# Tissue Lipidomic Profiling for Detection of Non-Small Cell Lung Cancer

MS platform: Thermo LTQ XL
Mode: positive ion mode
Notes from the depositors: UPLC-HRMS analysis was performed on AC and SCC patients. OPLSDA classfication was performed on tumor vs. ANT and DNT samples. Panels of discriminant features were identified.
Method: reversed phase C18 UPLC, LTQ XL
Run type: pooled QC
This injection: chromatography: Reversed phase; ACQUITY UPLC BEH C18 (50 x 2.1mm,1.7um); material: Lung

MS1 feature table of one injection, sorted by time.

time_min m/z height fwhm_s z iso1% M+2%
2.57 59.0603 3.2e3 11 - - -
2.57 429.2828 2.8e3 6 - - -
2.57 502.3192 2.6e3 4 - - -
2.57 185.0757 2.5e3 21 - - -
2.57 131.1172 2.3e3 24 - - -
2.57 1142.3904 2.0e3 9 - - -
2.57 286.2366 1.9e3 6 - - -
2.57 113.0704 1.7e3 11 - - -
2.58 490.4219 1.3e4 9 1 30 -
2.58 381.3855 3.3e3 17 - - -
2.58 148.0604 3.1e3 12 - - -
2.58 174.1116 2.9e3 32 - - -
2.58 491.4321 2.9e3 5 - - -
2.58 301.1396 2.5e3 22 - - -
2.60 177.0334 1.0e5 77 - - -
2.60 174.1614 6.0e3 13 - - -
2.60 527.4065 5.0e3 7 - - -
2.60 966.4898 3.6e3 8 - - -
2.60 105.1095 3.3e3 8 - - -
2.60 158.0956 2.3e3 10 - - -
2.60 789.5450 2.1e3 10 - - -
2.62 527.3984 7.2e3 9 2 85 -
2.62 186.0451 5.0e3 25 - - -
2.62 158.1531 3.0e3 9 - - -
2.62 202.1426 2.9e3 18 - - -
2.62 130.1218 2.9e3 8 - - -
2.62 60.0436 2.7e3 9 - - -
2.62 302.3039 2.6e3 5 - - -
2.62 85.0580 2.5e3 4 - - -
2.63 125.1075 3.1e3 16 - - -
2.63 180.0800 3.0e3 59 - - -
2.65 479.3697 9.9e3 11 1 35 -
2.65 478.3849 3.9e3 7 - - -
2.65 565.3998 3.4e3 9 - - -
2.65 530.3444 3.0e3 53 - - -
2.65 505.8939 2.8e3 6 - - -
2.65 131.1616 2.3e3 10 - - -
2.65 115.0857 2.0e3 7 - - -
2.66 177.0336 1.1e5 4 1 3 -
2.66 197.1208 1.2e4 7 - - -
2.66 429.5515 5.0e3 10 - - -
2.66 121.1236 4.1e3 15 - - -
2.66 524.4273 3.5e3 10 - - -
2.66 111.0545 3.3e3 16 - - -
2.66 618.5546 3.2e3 8 - - -
2.66 283.2817 3.0e3 13 - - -
2.66 1229.7534 2.8e3 9 - - -
2.66 478.3920 2.5e3 5 - - -
2.66 315.5907 2.3e3 7 - - -
2.66 282.1423 2.1e3 5 - - -
2.66 221.0611 1.9e3 11 - - -
2.66 432.2794 1.5e3 10 - - -
2.68 505.3860 8.9e3 7 2 51 -
2.68 242.1770 3.4e3 11 - - -
2.68 139.0501 3.3e3 5 - - -
2.68 197.0397 2.6e3 6 - - -
2.68 197.1999 2.6e3 5 - - -
2.68 126.1020 2.3e3 8 - - -
2.68 184.1706 2.1e3 15 - - -
2.68 217.1903 1.6e3 5 - - -
2.70 505.3942 4.2e3 7 - - -
2.70 539.1479 3.5e3 7 - - -
2.70 230.1739 2.8e3 37 - - -
2.70 328.2864 2.1e3 11 - - -
2.70 119.0889 2.1e3 12 - - -
2.70 173.1359 1.7e3 6 - - -
2.71 88.0750 6.1e4 19 - - -
2.71 172.1517 4.3e3 48 - - -
2.71 341.3186 3.8e3 12 - - -
2.71 94.0643 3.7e3 10 - - -
2.71 483.3799 3.0e3 7 - - -
2.71 138.0543 2.7e3 23 - - -
2.73 104.1063 8.8e4 11 - - -
2.73 478.1745 1.6e4 8 1 24 -
2.73 368.4269 6.8e3 6 - - -
2.73 479.1757 4.1e3 7 - - -
2.73 267.9843 3.6e3 63 - - -
2.73 270.2056 3.4e3 19 - - -
2.73 265.0090 3.3e3 21 - - -
2.73 814.5567 2.8e3 16 - - -
2.73 258.1693 2.7e3 20 - - -
2.73 69.6407 2.3e3 32 - - -
2.73 171.9913 2.2e3 9 - - -
2.73 388.3925 2.2e3 8 - - -
2.73 524.3752 2.0e3 7 - - -
2.73 116.0522 1.9e3 8 - - -
2.73 185.1168 1.6e3 9 - - -
2.73 189.0966 1.4e3 9 - - -
2.75 197.1266 1.1e4 11 - - -
2.75 430.4058 4.6e3 38 - - -
2.75 473.3134 2.9e3 8 - - -
2.75 60.4076 2.1e3 44 - - -
2.75 54.0366 1.8e3 18 - - -
2.75 508.4366 1.6e3 8 - - -
2.76 150.1117 1.3e4 55 - - -
2.76 368.4230 1.2e4 9 1 24 -
2.76 490.3404 9.2e3 7 1 29 -
2.76 137.0450 4.6e3 16 - - -
2.76 197.1165 3.4e3 20 - - -
2.76 200.1274 1.6e3 8 - - -
2.78 184.0730 9.2e4 36 - - -
2.78 483.3728 6.9e3 8 - - -
2.78 518.3715 5.8e3 8 1 43 -
2.78 429.5752 5.0e3 5 - - -
2.78 343.3341 4.3e3 23 - - -
2.78 174.1287 3.8e3 28 - - -
2.78 181.1326 3.8e3 29 - - -
2.78 243.1778 2.2e3 4 - - -
2.78 240.1801 2.2e3 7 - - -
2.78 213.0172 1.8e3 8 - - -
2.80 280.2655 5.0e3 14 - - -
2.80 133.1328 3.2e3 16 - - -
2.80 356.9387 2.4e3 20 - - -
2.81 431.1776 6.6e4 7 1 7 -
2.81 96.0436 1.2e4 10 - - -
2.81 490.3478 4.8e3 6 - - -
2.81 461.3603 2.7e3 9 - - -
2.81 158.1177 2.7e3 8 - - -
2.81 109.0753 2.4e3 13 - - -
2.81 190.9222 2.0e3 7 - - -
2.81 294.2415 1.5e3 11 - - -
2.83 521.1152 3.6e3 11 - - -
2.83 302.3046 2.1e3 16 - - -
2.83 125.3582 1.8e3 19 - - -
2.85 538.1416 3.3e4 9 1 36 19
2.85 432.1792 1.1e4 7 - - -
2.85 134.9865 4.5e3 8 - - -
2.85 256.1772 3.6e3 24 - - -
2.85 146.1167 2.9e3 21 - - -
2.85 315.6018 2.7e3 13 - - -
2.85 524.7303 1.9e3 7 - - -
2.86 191.0852 2.4e3 11 - - -
2.86 111.0909 2.0e3 15 - - -
2.86 125.0701 1.9e3 17 - - -
2.88 341.3145 8.5e3 34 - - -
2.88 244.1925 4.2e3 18 - - -
2.88 83.0596 3.2e3 31 - - -
2.88 113.0702 2.0e3 8 - - -
2.90 90.0906 4.9e4 13 - - -
2.90 139.0493 5.8e3 23 - - -
2.90 198.9872 5.6e3 9 - - -
2.90 144.1018 3.9e3 16 - - -
2.90 198.9898 3.8e3 7 - - -
2.90 86.0956 3.0e3 60 - - -
2.90 251.1450 2.9e3 9 - - -
2.90 186.1119 2.4e3 7 - - -
2.90 60.0549 2.0e3 4 - - -
2.90 275.2766 1.9e3 8 - - -
2.91 130.1584 4.5e4 66 - - -
2.91 236.1120 4.4e3 28 - - -
2.91 181.1015 2.3e3 4 - - -
2.93 79.9890 3.2e4 61 - - -
2.93 141.1128 1.6e4 30 - - -
2.93 622.4404 4.8e3 9 - - -
2.93 564.4344 4.2e3 11 - - -
2.93 111.0544 3.7e3 20 - - -
2.93 437.3423 3.4e3 13 - - -
2.93 126.0542 2.7e3 8 - - -
2.93 359.3693 2.2e3 11 - - -
2.93 356.3148 2.1e3 15 - - -
2.93 202.1067 2.0e3 10 - - -
2.95 118.0856 7.7e4 22 - - -
2.95 104.1062 7.2e4 10 - - -
2.95 160.1325 2.0e3 13 - - -
2.95 197.0436 2.0e3 16 - - -
2.95 283.5621 1.3e3 7 - - -
2.96 250.9573 1.0e4 7 - - -
2.96 225.1496 5.6e3 12 - - -
2.96 966.5151 3.4e3 8 - - -
2.96 131.1617 1.9e3 16 - - -
2.98 184.0733 8.7e4 5 - - -
2.98 151.0960 7.9e3 7 - - -
2.98 343.3298 6.0e3 57 - - -
2.98 314.2678 4.0e3 46 - - -
2.98 218.1399 3.0e3 13 - - -
2.98 520.3721 2.0e3 5 - - -
2.98 816.6388 1.9e3 5 - - -
3.00 197.1276 1.2e4 5 - - -
3.00 538.4195 7.3e3 10 - - -
3.00 167.0139 5.6e3 65 - - -
3.00 429.5626 4.7e3 8 - - -
3.00 102.0927 4.5e3 10 - - -
3.00 364.3190 4.1e3 8 - - -
3.00 114.0905 3.3e3 90 - - -
3.00 126.0545 2.8e3 8 - - -
3.00 146.1169 2.7e3 28 - - -
3.00 265.0095 2.2e3 7 - - -
3.00 406.9149 2.0e3 11 - - -
3.01 311.0168 6.7e3 12 - - -
3.01 385.3535 5.7e3 13 - - -
3.01 294.9809 2.6e3 29 - - -
3.01 205.0867 2.2e3 10 - - -
3.01 54.0287 2.0e3 8 - - -
3.01 196.1251 1.7e3 6 - - -
3.01 200.1639 1.6e3 9 - - -
3.03 494.3636 4.4e3 11 - - -
3.03 94.0643 3.3e3 34 - - -
3.03 962.6674 3.2e3 5 - - -
3.03 195.1242 3.1e3 11 - - -
3.03 270.2054 2.8e3 26 - - -
